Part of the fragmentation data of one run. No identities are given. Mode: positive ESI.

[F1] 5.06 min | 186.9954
104.992 100
88.021 5
112.896 4

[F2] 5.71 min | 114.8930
72.081 100
79.054 94
96.081 53
69.070 28

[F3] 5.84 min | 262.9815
104.992 100
98.919 17
180.977 13
198.988 9
144.927 5
114.088 5
247.788 5
67.073 4
54.899 4

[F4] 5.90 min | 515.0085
268.997 100
104.992 79
186.995 74
128.953 19
144.927 14
160.902 8
112.896 7
159.845 6
248.030 6
453.172 5
221.869 5
108.991 5

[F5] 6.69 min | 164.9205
119.019 100
142.035 61
101.008 37
137.029 15
124.024 10
160.045 8
82.998 7
123.055 7
82.945 6
79.104 5
72.011 4

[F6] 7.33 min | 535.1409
287.051 100
535.139 46
271.077 23
269.040 3
253.066 3

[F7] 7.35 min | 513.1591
287.051 100
144.927 13
349.025 7
340.009 6
396.855 6
130.906 5
79.968 5
407.943 5
157.946 5
71.926 5
139.112 5
66.091 5
137.835 5

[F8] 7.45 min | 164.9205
119.019 100
142.035 58
101.008 41
137.029 21
160.045 10
124.024 10
82.998 7
123.055 6
128.051 4
151.116 4
59.903 4
138.183 4

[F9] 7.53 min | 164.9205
119.019 100
142.035 70
101.008 44
137.029 14
82.998 11
160.045 10
124.024 7
123.055 6
59.035 4

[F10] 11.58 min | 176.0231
118.086 100
161.110 8
71.994 7
120.864 7
107.105 5

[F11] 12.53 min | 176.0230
118.086 100
98.975 11
72.956 6
97.980 6
89.912 6

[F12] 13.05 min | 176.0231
118.086 100
98.975 8
136.828 7
50.926 6
109.052 6

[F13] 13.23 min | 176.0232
118.086 100
98.975 18
58.035 6
58.042 6
53.895 5

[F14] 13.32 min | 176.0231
118.086 100
98.975 16
116.986 10
119.112 6
124.059 6
99.064 5

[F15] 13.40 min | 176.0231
118.086 100
98.975 12
80.925 6
70.074 6

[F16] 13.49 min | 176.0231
118.086 100
98.975 17
64.092 5
71.916 5

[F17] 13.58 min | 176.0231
118.086 100
98.975 13
116.985 8
50.058 6

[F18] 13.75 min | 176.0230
118.086 100
98.975 13
116.986 10
116.881 6
80.936 6
146.981 5

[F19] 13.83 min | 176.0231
118.086 100
98.975 21
117.083 7
145.908 6
171.852 5
62.888 5
65.074 5
150.165 5

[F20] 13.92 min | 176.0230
118.086 100
98.975 23
116.985 11
136.165 7
68.061 6

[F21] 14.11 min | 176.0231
118.086 100
116.986 18
98.975 16
156.064 6

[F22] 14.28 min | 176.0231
118.086 100
98.975 23
116.986 17
108.011 7
119.908 7
64.026 6

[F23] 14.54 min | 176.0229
118.086 100
98.975 47
116.985 16
107.096 8
159.061 7
85.902 6
57.979 5
96.001 5

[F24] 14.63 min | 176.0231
118.086 100
98.975 48
116.986 24
134.996 11
147.103 7
98.918 6
79.923 6
57.007 5
66.903 5

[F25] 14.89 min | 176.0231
118.086 100
98.975 51
116.986 31
85.897 6

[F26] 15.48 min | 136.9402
81.070 100
95.085 53
79.054 17
119.035 9

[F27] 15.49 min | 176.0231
118.086 100
98.975 44
116.986 22
173.478 16
57.223 5
60.600 5

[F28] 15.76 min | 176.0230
118.086 100
98.975 41
116.986 33
134.996 11
162.116 7
77.884 6

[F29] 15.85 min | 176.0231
118.086 100
98.975 38
116.986 29
134.997 7
97.915 7
77.968 6
139.038 6
162.908 6
113.033 6

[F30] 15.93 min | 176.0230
118.086 100
98.975 38
116.985 24
134.996 11
127.917 6
89.089 6

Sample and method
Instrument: Thermo Fusion
Method: positive ion mode
Run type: standard
Material: metabolite standards
Data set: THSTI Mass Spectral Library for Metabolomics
